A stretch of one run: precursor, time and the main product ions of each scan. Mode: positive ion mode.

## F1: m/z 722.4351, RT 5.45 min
Intense, above 50% of base peak: 645.3102. Moderate, 15-50%: 169.0983 225.1602 285.1854 345.2054 405.2283 646.3121. Faint, below 15%: 129.0679 286.1900 406.2298.

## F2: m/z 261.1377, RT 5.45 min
Intense, above 50% of base peak: 171.1018 259.2816. Moderate, 15-50%: 147.1164 187.1490 201.1627 203.1750 211.0674 244.2113 245.2277 259.1857.

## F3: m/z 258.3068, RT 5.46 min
Intense, above 50% of base peak: 163.0755 171.1012. Moderate, 15-50%: 105.0309 105.0686 107.0816 177.1619 189.1071 189.1263 240.2703 241.1368.

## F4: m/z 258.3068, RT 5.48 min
Intense, above 50% of base peak: 163.0763. Moderate, 15-50%: 105.0347 109.1002 123.1223 141.0877 147.1165 157.1006 203.1767 208.0567 209.1537.

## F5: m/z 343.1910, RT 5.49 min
Intense, above 50% of base peak: 163.0755. Moderate, 15-50%: 105.0329. Faint, below 15%: 104.9810 106.0369 143.1023 164.0788 194.1273 237.1857 282.2726 341.1265.

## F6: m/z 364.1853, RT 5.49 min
Intense, above 50% of base peak: 193.1288 203.1802 267.1577 341.1327. Moderate, 15-50%: 118.0782 164.0721 191.1112 211.0617 261.1608 323.1234.

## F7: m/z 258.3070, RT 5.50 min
Intense, above 50% of base peak: 163.0756. Moderate, 15-50%: 91.0547 105.0666 137.0571 203.0992 203.1899 225.1846 240.1376 240.2708 241.2327.

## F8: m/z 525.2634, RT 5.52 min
Intense, above 50% of base peak: 107.0837 109.0680 119.0850 152.1216 207.1543 215.1835 360.2753 433.3291 471.3485 490.3546.

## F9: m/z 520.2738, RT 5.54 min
Intense, above 50% of base peak: 149.0589. Moderate, 15-50%: 105.0334 193.0862 293.1013 337.1304. Faint, below 15%: 150.0648 184.0841 194.0885 294.1028 295.1098.

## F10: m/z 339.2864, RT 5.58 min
Intense, above 50% of base peak: 337.1047. Faint, below 15%: 119.0850 126.0915 139.1155 163.0743 217.1069 270.1732 275.2065 289.1838 337.2336.

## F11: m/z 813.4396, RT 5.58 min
Intense, above 50% of base peak: 251.1788. Moderate, 15-50%: 107.0856 129.0675 169.0988 181.1031 195.1136 311.1996 393.2031 732.3461 733.3726.

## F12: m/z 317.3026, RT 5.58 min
Intense, above 50% of base peak: 149.0589. Moderate, 15-50%: 105.0341 150.0641. Faint, below 15%: 97.1042 106.0376 123.1207 155.1418 193.0097 263.2371 299.2570.

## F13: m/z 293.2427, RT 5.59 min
Intense, above 50% of base peak: 121.0640 151.1080 223.1337 275.2001. Moderate, 15-50%: 105.0666 137.0943 147.0812 147.1164 152.1166 277.2145.

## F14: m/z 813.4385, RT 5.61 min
Intense, above 50% of base peak: 107.0862 119.0849 131.0834 143.0836 169.0992 209.1313 251.1780 252.1814 453.2262. Moderate, 15-50%: 513.2495.

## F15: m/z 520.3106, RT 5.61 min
Intense, above 50% of base peak: 163.0750. Moderate, 15-50%: 105.0329 117.0900 164.0788 221.1171 323.1445. Faint, below 15%: 149.0969 207.0638 222.1320 265.1058.

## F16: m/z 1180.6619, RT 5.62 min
Intense, above 50% of base peak: 129.0711 169.0985 443.2583 503.2749 705.3239 765.3506 885.4034 945.4023 1005.4244 1065.4525.

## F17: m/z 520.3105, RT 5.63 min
Intense, above 50% of base peak: 163.0747. Moderate, 15-50%: 105.0329 117.0906 221.1182. Faint, below 15%: 164.0783 207.0663 265.1094 283.1830 323.1463 369.1362.

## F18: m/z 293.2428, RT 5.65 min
Intense, above 50% of base peak: 121.0658 277.2188. Moderate, 15-50%: 105.0339 136.0393 144.0957 165.1255 177.1656 191.1055 203.2606 215.0171.

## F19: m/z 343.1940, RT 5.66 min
Intense, above 50% of base peak: 163.0750. Moderate, 15-50%: 105.0330 164.0775. Faint, below 15%: 95.0903 104.9402 139.1084 151.1127 237.1487 322.1828 328.3188.

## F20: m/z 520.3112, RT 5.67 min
Intense, above 50% of base peak: 163.0752. Moderate, 15-50%: 105.0327 117.0903 221.1159. Faint, below 15%: 109.0659 164.0781 239.1261 276.0615 369.1311 517.2787.

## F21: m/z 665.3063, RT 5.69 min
Intense, above 50% of base peak: 351.1207. Moderate, 15-50%: 337.1032 338.1102 352.1226. Faint, below 15%: 117.0671 161.1008 366.1328 424.1957 649.4492 663.4078.

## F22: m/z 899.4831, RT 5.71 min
Intense, above 50% of base peak: 105.0692 117.0695 143.0855 145.0981 156.0897 179.0837 221.1308 277.1958 539.2626 599.2870.

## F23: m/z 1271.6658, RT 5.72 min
Intense, above 50% of base peak: 1151.4856 1211.4988. Moderate, 15-50%: 911.3965 971.4241 972.4208 1031.4479 1091.4698 1092.4714 1152.4894 1212.5106.

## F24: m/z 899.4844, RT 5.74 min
Intense, above 50% of base peak: 129.0703 133.1017 145.0978 197.1298 277.1971 337.2195 539.2629 599.2750 659.3000. Moderate, 15-50%: 479.2417.

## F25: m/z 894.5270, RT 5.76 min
Intense, above 50% of base peak: 817.3833. Moderate, 15-50%: 117.0693 119.0841 167.0895 169.1009 223.1455 277.1931 397.2381 457.2589 818.3887.

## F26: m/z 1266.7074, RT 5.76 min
Intense, above 50% of base peak: 1151.4851. Moderate, 15-50%: 219.1155 273.1647 469.2717 529.2992 589.3167 851.3729 1031.4419 1091.4597 1211.5046.

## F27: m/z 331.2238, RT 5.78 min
Intense, above 50% of base peak: 149.0596. Moderate, 15-50%: 105.0338. Faint, below 15%: 105.0768 141.1278 150.0642 153.1336 155.1058 277.2043 289.1539 295.2256.

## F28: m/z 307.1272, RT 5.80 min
Intense, above 50% of base peak: 291.1944. Moderate, 15-50%: 153.0910 163.0745 165.0895 245.1893 273.1812. Faint, below 15%: 171.1010 263.2003 292.1974 305.1327.

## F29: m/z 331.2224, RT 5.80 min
Intense, above 50% of base peak: 149.0592. Moderate, 15-50%: 105.0330. Faint, below 15%: 91.0566 96.1149 106.0359 145.0042 150.0596 280.1065 289.1508 322.7149.

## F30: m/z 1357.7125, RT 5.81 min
Intense, above 50% of base peak: 1177.4928 1237.5281 1238.5382 1297.5472 1298.5558. Moderate, 15-50%: 555.3050 1117.4807 1118.4856 1299.5466 1354.6173.

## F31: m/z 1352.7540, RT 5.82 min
Intense, above 50% of base peak: 195.1178 1177.4854 1237.5326 1297.5530. Moderate, 15-50%: 187.1202 257.1346 436.2721 615.3286 1117.4871 1298.5652.

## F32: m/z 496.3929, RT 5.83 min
Intense, above 50% of base peak: 184.0757 478.3331. Moderate, 15-50%: 104.1072 124.9989 195.1259 211.1744 261.1073 463.3278 476.2997 494.3422.

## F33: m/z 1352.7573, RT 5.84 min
Intense, above 50% of base peak: 1177.5146 1237.5190 1297.5569 1298.5504. Moderate, 15-50%: 245.1335 435.2697 615.3392 1057.4822 1178.4835 1238.5253.

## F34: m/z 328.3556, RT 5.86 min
Intense, above 50% of base peak: 310.3083. Moderate, 15-50%: 149.0581 311.3145. Faint, below 15%: 97.1018 223.1157 235.0805 275.2805 280.2961 292.3013 309.9248.

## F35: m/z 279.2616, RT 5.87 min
Intense, above 50% of base peak: 95.0842 109.1033 195.1368 277.2151. Moderate, 15-50%: 121.1022 123.1160 135.1138 181.1212 209.1525 261.2211.

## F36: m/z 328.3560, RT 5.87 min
Intense, above 50% of base peak: 310.3112. Moderate, 15-50%: 149.0611 311.3161. Faint, below 15%: 105.0331 111.1188 127.0444 167.1065 179.0033 283.2099 286.2832.

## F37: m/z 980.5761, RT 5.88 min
Intense, above 50% of base peak: 903.4188. Moderate, 15-50%: 193.0997 217.0981 219.1204 233.1315 247.1438 303.2101 625.2938 663.3387 904.4211.

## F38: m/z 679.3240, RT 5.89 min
Intense, above 50% of base peak: 337.1046 365.1356. Moderate, 15-50%: 338.1092 366.1400. Faint, below 15%: 119.0850 336.2267 337.1983 338.2047 368.1443 677.3436.

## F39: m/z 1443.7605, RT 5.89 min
Intense, above 50% of base peak: 1263.5378 1383.5729 1384.5902. Moderate, 15-50%: 205.1039 1143.4730 1203.5161 1264.5293 1323.5735 1385.5819 1439.6653.

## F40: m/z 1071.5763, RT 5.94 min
Intense, above 50% of base peak: 235.1463 329.2263 591.2833 651.3066 772.3541 831.3846 951.4297 1066.5090 1067.4945 1068.5177.

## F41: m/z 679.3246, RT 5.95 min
Intense, above 50% of base peak: 337.1047 365.1352. Moderate, 15-50%: 338.1054 366.1402. Faint, below 15%: 163.0727 267.1650 337.1534 339.1059 579.3661 653.3260.

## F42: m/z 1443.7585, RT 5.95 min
Intense, above 50% of base peak: 1323.5641 1383.5868 1384.5918. Moderate, 15-50%: 701.3636 1143.5068 1263.5400 1324.5763 1325.5840 1385.5764 1440.6523.

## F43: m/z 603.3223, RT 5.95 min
Intense, above 50% of base peak: 261.1073 365.1353. Moderate, 15-50%: 366.1373. Faint, below 15%: 254.0033 263.1180 291.1914 295.2202 487.3240 585.3770 601.3713.

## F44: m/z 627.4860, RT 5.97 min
Intense, above 50% of base peak: 123.1175 125.0911 171.0987 177.1114 311.1899 493.3295 495.2525 496.2619 609.8936 625.3940.

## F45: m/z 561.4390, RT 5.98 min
Intense, above 50% of base peak: 233.1932 552.8646 553.3732 555.3410. Moderate, 15-50%: 133.0863 143.1063 147.0827 245.1443 496.8017 559.3312.

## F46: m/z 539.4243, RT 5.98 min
Intense, above 50% of base peak: 233.1879 530.8520 531.8593 533.8300. Moderate, 15-50%: 133.0849 177.1147 233.0806 451.2220 531.3489 533.3527.

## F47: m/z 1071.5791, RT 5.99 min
Intense, above 50% of base peak: 133.1009 181.1016 329.2298 389.2451 449.2779 651.3088 711.3406 712.3370 892.4012 1068.5106.

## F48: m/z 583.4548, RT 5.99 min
Intense, above 50% of base peak: 121.0626 133.0901 233.1875 277.2148 279.2321 337.1042 574.8851 575.3823 577.3564 581.8321.

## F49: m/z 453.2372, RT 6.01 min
Intense, above 50% of base peak: 121.0656 188.1038 233.1886 277.2159 295.0750 389.2159. Moderate, 15-50%: 131.0717 177.1091 282.1802 363.1837.

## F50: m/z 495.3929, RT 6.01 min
Intense, above 50% of base peak: 486.8273 489.3028. Moderate, 15-50%: 121.0611 233.1957 430.7631 433.2314 487.3271 487.8390 489.8058 490.3132.

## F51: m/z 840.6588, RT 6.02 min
Intense, above 50% of base peak: 135.0809 233.1901 234.1917 250.0638 277.2160 312.1971 365.1263 823.5325 824.5456 824.5544.

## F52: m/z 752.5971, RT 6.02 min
Intense, above 50% of base peak: 133.0853 147.0804 233.1884 735.4881 736.4912. Moderate, 15-50%: 121.0665 131.0694 147.1164 544.2582 737.4943.

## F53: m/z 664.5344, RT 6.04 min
Intense, above 50% of base peak: 365.1362 647.4327. Moderate, 15-50%: 133.0854 163.0742 177.1115 233.1886 321.2375 362.1317 366.1386 648.4345.

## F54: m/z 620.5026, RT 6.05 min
Intense, above 50% of base peak: 603.4126. Moderate, 15-50%: 118.0760 131.0699 133.0841 163.0752 221.1420 233.1927 259.2023 277.2108 604.4132.

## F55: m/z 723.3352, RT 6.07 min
Intense, above 50% of base peak: 381.1093. Moderate, 15-50%: 382.1112. Faint, below 15%: 105.0319 163.0741 379.2481 380.2632 383.1076.

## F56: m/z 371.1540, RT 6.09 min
Intense, above 50% of base peak: 105.0331 163.0753. Faint, below 15%: 106.0367 109.1053 164.0795 191.0062 213.0304 298.9885 367.1452 369.1148.

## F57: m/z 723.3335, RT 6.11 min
Intense, above 50% of base peak: 381.1097. Moderate, 15-50%: 382.1119 383.1089. Faint, below 15%: 384.1106.

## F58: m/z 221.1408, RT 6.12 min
Intense, above 50% of base peak: 105.0328 163.0745. Moderate, 15-50%: 197.0108. Faint, below 15%: 106.0374 130.9784 157.0532 160.9919 164.0773 219.0338 219.1713.

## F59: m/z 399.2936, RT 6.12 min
Intense, above 50% of base peak: 199.0718 299.1617. Moderate, 15-50%: 105.0328 143.0113 163.0739 300.1649. Faint, below 15%: 101.1006 149.0885 199.1048 200.0733.

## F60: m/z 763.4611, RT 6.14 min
Intense, above 50% of base peak: 421.2318. Moderate, 15-50%: 365.1357 422.2337. Faint, below 15%: 141.0899 146.9821 163.0755 179.0022 423.2234 435.0862 492.0491.

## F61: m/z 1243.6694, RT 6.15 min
Intense, above 50% of base peak: 1063.4670 1123.4940 1124.4973 1183.5070 1184.5166. Moderate, 15-50%: 105.0685 381.2621 946.4435 1005.4335 1239.5994.

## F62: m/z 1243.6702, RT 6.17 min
Intense, above 50% of base peak: 501.2958 561.3215 1003.4579 1064.4727 1123.4910 1124.5024 1183.5142 1184.5237 1240.5813 1241.5095.

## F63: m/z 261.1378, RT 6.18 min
Intense, above 50% of base peak: 123.0732 133.1019 139.0672 151.1500 161.1360 227.1744 232.8966 237.7983 259.1193 259.1978.

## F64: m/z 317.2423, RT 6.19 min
Intense, above 50% of base peak: 149.0587. Moderate, 15-50%: 105.0338 150.0613. Faint, below 15%: 104.0926 141.0900 149.1274 165.1292 246.2302 257.1533 263.2354.

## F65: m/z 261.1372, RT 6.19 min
Intense, above 50% of base peak: 105.0686 109.0980 137.1330 143.0856 163.0701 199.8367 245.2222. Moderate, 15-50%: 95.0856 163.1463 191.1771.

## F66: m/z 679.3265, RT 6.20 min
Intense, above 50% of base peak: 337.1036 365.1361. Moderate, 15-50%: 366.1401. Faint, below 15%: 167.1030 301.2150 319.1917 337.2300 338.1057 339.1176 367.1387.

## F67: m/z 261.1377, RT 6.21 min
Intense, above 50% of base peak: 245.2263. Moderate, 15-50%: 93.0682 95.0866 109.1054 119.0872 137.0874 152.0824 228.1650 255.9655 259.1583.

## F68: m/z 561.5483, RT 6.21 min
Intense, above 50% of base peak: 109.1002 119.0850 135.1198 145.1035 261.1082 559.3193. Moderate, 15-50%: 121.0977 141.0736 365.1306 544.4791.

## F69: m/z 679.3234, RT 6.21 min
Intense, above 50% of base peak: 365.1360. Moderate, 15-50%: 337.1030 366.1386. Faint, below 15%: 319.1928 337.2054 338.1080 365.2582 367.1400 525.3564 677.4036.

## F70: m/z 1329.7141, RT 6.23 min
Intense, above 50% of base peak: 1089.4932 1149.5104 1209.5383 1210.5281 1269.5448 1270.5575 1271.5603. Moderate, 15-50%: 129.0710 969.4458 1029.4802.

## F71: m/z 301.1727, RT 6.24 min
Intense, above 50% of base peak: 245.0764. Moderate, 15-50%: 111.1188 141.0500 171.0155 189.0444 207.1716 215.0786 258.0885 259.1245 267.2361.

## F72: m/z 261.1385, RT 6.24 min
Intense, above 50% of base peak: 148.0586 196.1634 232.0904 245.2254. Moderate, 15-50%: 157.0608 165.1232 175.1485 190.0737 197.0890 225.1788.

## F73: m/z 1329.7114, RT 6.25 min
Intense, above 50% of base peak: 1149.5062 1150.5121 1209.5375 1210.5392 1269.5465 1270.5537. Moderate, 15-50%: 1089.4749 1090.4795 1151.5195 1325.6243.

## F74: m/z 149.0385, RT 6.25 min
Intense, above 50% of base peak: 105.0333 121.0260. Moderate, 15-50%: 93.0367 102.0579 106.0370 113.9430.

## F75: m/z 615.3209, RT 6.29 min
Intense, above 50% of base peak: 337.1055. Moderate, 15-50%: 227.1996 338.1083. Faint, below 15%: 123.0800 221.1315 228.2010 339.1142 353.2106 407.2426 597.4127.

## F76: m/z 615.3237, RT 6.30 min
Intense, above 50% of base peak: 337.1048. Moderate, 15-50%: 227.2015 338.1082. Faint, below 15%: 171.1221 209.1336 333.2255 339.1094 425.3040 595.4026 596.3997.

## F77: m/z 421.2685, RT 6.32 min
Intense, above 50% of base peak: 341.2663. Moderate, 15-50%: 342.2711. Faint, below 15%: 133.1078 141.1098 170.9998 222.9791 279.1158 279.2299 405.3240 418.2174.

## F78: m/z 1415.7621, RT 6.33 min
Intense, above 50% of base peak: 1295.5651 1296.5750 1355.5803 1356.5988. Moderate, 15-50%: 155.0860 493.3196 1235.5386 1297.5823 1357.5900 1410.6626.

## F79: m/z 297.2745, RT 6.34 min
Intense, above 50% of base peak: 169.1220 279.2314. Moderate, 15-50%: 123.1171 153.1253 155.1414 280.2350. Faint, below 15%: 95.0836 109.1009 137.1326 209.1535.

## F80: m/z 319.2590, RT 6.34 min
Intense, above 50% of base peak: 123.1175 150.0637 155.1033 197.1559 197.1922 229.0621 282.2404 298.1482 303.2476 317.2052.

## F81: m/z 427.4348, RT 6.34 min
Intense, above 50% of base peak: 324.3252. Moderate, 15-50%: 325.3299. Faint, below 15%: 90.9314 129.0762 148.0851 159.0856 289.1736 371.1834 407.3249 425.2528.

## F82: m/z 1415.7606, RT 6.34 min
Intense, above 50% of base peak: 1295.5729 1355.5885 1356.5802 1357.6241. Moderate, 15-50%: 371.1642 1115.4979 1235.5232 1235.5662 1296.5726 1358.5747.

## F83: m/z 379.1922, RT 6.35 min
Intense, above 50% of base peak: 149.0594 195.1203 234.1059 337.1057 339.1532 363.3089. Moderate, 15-50%: 101.0599 165.0821 238.0775 324.2705.

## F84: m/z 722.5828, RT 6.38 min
Intense, above 50% of base peak: 365.1356 379.1508. Moderate, 15-50%: 269.1870 366.1371 381.1612 705.4758 705.5380 706.4835. Faint, below 15%: 191.1497 720.4136.

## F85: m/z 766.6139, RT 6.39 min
Intense, above 50% of base peak: 749.5126. Moderate, 15-50%: 257.1310 353.2105 468.3228 601.9352 664.0267 677.0114 750.5017 762.8233 764.4697.

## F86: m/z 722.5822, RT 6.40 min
Intense, above 50% of base peak: 379.1528. Moderate, 15-50%: 121.0715 133.0826 177.1112 365.1334 366.1353 380.1566 705.4747 706.4778 720.4829.

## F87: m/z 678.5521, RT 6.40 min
Intense, above 50% of base peak: 337.1035 365.1366. Moderate, 15-50%: 338.1060 366.1402. Faint, below 15%: 121.0633 133.0887 247.2046 367.1405 661.4504 662.4520.

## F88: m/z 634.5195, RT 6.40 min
Intense, above 50% of base peak: 337.1043. Moderate, 15-50%: 133.0846 338.1091 339.1602 353.1992 617.4249 631.4164. Faint, below 15%: 319.2231 335.2123 618.4233.

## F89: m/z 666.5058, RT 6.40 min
Intense, above 50% of base peak: 184.0738. Moderate, 15-50%: 124.9991 185.0784. Faint, below 15%: 133.0856 337.1045 365.1366 366.1284 369.1761 494.2969 664.4650.

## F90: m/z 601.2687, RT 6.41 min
Intense, above 50% of base peak: 261.1100 365.1356. Moderate, 15-50%: 133.0834 221.1406 232.1205 366.1411 581.4052 583.4460 594.4110 594.9174.

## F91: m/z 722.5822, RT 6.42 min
Intense, above 50% of base peak: 379.1516. Moderate, 15-50%: 133.0842 177.1183 365.1364 366.1415 380.1540 705.4780 720.4507. Faint, below 15%: 137.0640 403.2477.

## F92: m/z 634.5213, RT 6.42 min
Intense, above 50% of base peak: 337.1011 617.4248. Moderate, 15-50%: 121.0621 147.0773 177.1115 335.2561 338.1024 618.4245 619.4404. Faint, below 15%: 291.2277.

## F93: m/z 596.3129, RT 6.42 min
Intense, above 50% of base peak: 149.0590 163.0740 193.0876. Moderate, 15-50%: 105.0323 133.0848 221.1224 341.1013. Faint, below 15%: 164.0763 369.1244 509.2628.

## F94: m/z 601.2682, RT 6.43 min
Intense, above 50% of base peak: 365.1356. Faint, below 15%: 133.0799 177.1126 221.1371 261.1070 366.1452 371.2217 502.8253 585.4250 593.9067.

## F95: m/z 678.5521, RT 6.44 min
Intense, above 50% of base peak: 365.1350. Moderate, 15-50%: 337.1049 366.1370. Faint, below 15%: 335.2647 338.1050 339.1043 363.2516 367.1374 661.4511 662.4496.

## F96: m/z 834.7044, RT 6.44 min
Intense, above 50% of base peak: 832.5933. Moderate, 15-50%: 127.1475 133.0834 177.0904 177.1142 590.6033 597.6014 705.7963 817.5935 831.5165.

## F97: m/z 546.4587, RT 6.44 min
Intense, above 50% of base peak: 337.1061 529.3707. Moderate, 15-50%: 133.0871 177.1154 291.2351 403.2318 467.3539 468.3142 530.3754. Faint, below 15%: 315.1750.

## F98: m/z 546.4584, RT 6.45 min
Intense, above 50% of base peak: 529.3715. Moderate, 15-50%: 337.1022 403.2285 530.3701. Faint, below 15%: 133.0854 177.1135 209.1207 221.1388 516.3291 531.3787.

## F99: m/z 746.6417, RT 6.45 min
Intense, above 50% of base peak: 133.0858 729.5341 730.5487 744.5495. Moderate, 15-50%: 117.0907 199.1024 221.1399 271.2592 623.3622 728.5169.

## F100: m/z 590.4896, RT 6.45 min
Intense, above 50% of base peak: 573.3975. Moderate, 15-50%: 133.0874 165.0985 177.1113 221.1368 447.2606 448.2578 574.4034 575.4109. Faint, below 15%: 210.1238.

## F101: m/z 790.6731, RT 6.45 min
Intense, above 50% of base peak: 773.5641 788.5666. Moderate, 15-50%: 148.9890 233.0727 427.2148 443.0161 468.2926 615.3016 771.5425 774.5460.

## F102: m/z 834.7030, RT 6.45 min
Intense, above 50% of base peak: 817.5992 832.5947. Moderate, 15-50%: 97.1214 141.1136 143.1474 169.0940 253.1420 413.2227 697.3277 763.3443.

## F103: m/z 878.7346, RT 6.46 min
Intense, above 50% of base peak: 160.9908 642.6060 861.6138 862.6123 876.6295. Moderate, 15-50%: 117.0703 202.0803 211.1569 451.2271 605.3938.

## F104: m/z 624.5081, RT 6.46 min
Intense, above 50% of base peak: 133.0872 283.1529 442.3457 615.9331 616.4271 622.3949 622.8890. Moderate, 15-50%: 200.1629 227.1461 506.5729.

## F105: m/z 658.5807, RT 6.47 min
Intense, above 50% of base peak: 365.1354 641.4846 656.4938. Moderate, 15-50%: 177.1126 221.1368 265.1569 459.2724 640.4680 642.4823 643.5017.

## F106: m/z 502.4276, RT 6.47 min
Intense, above 50% of base peak: 407.3357 485.3454. Moderate, 15-50%: 177.1108 291.2278 359.2032 360.2104 408.3389 424.3571 486.3518. Faint, below 15%: 121.0649.

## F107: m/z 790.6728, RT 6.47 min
Intense, above 50% of base peak: 774.5710 788.5731. Moderate, 15-50%: 118.0716 157.1030 221.1390 227.0561 271.2701 415.2094 771.5490 773.5562.

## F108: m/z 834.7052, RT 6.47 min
Intense, above 50% of base peak: 817.5843 818.5987 832.6008. Moderate, 15-50%: 97.0626 121.1048 135.0971 233.0186 238.1111 362.2355 776.3137.

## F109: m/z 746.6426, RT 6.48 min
Intense, above 50% of base peak: 727.5193 729.5337 730.5386 744.5480. Moderate, 15-50%: 279.1787 353.2201 483.3651 509.3152 731.5456 743.4360.

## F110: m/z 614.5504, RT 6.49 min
Intense, above 50% of base peak: 133.0856 415.2540 597.4559 598.4554 612.4673. Moderate, 15-50%: 177.1121 221.1383 371.2292 596.4360 599.4644.

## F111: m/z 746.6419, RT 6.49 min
Intense, above 50% of base peak: 483.3694 728.5360 729.5338 730.5340 744.5456. Moderate, 15-50%: 177.1105 221.1385 227.1280 265.1619 327.2036.

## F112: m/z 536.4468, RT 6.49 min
Intense, above 50% of base peak: 527.8755 528.3772. Moderate, 15-50%: 131.0721 133.0850 177.1113 528.8775 530.3477 530.8437 534.3405 534.8403.

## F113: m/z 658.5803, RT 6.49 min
Intense, above 50% of base peak: 639.4654 641.4854 656.4984. Moderate, 15-50%: 133.0861 177.1106 265.1628 365.1344 459.2843 460.2841 642.4823.

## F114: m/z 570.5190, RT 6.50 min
Intense, above 50% of base peak: 553.4305. Moderate, 15-50%: 133.0844 177.1114 221.1373 315.2830 371.2241 538.3348 551.4144 554.4335 568.4411.

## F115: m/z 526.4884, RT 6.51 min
Intense, above 50% of base peak: 133.0863 327.2019 509.4049 510.4094 524.4127. Moderate, 15-50%: 177.1108 221.1390 271.2603 507.3861 511.4049.

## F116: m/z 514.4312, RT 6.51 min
Intense, above 50% of base peak: 505.8600 506.8584 508.3397 508.8416. Moderate, 15-50%: 124.0846 133.0851 506.3614 512.3265 512.4103 512.8243.

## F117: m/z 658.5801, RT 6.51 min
Intense, above 50% of base peak: 641.4833 656.4930. Moderate, 15-50%: 133.0839 221.1375 265.1641 371.2287 459.2792 642.4861. Faint, below 15%: 117.0899 656.4144.

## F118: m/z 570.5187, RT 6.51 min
Intense, above 50% of base peak: 553.4304. Moderate, 15-50%: 133.0867 177.1132 221.1386 353.2163 371.2267 551.4146 554.4349 568.4387. Faint, below 15%: 199.1228.

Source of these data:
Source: Homo sapiens
Acquired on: maXis
Material: skin swab
Project: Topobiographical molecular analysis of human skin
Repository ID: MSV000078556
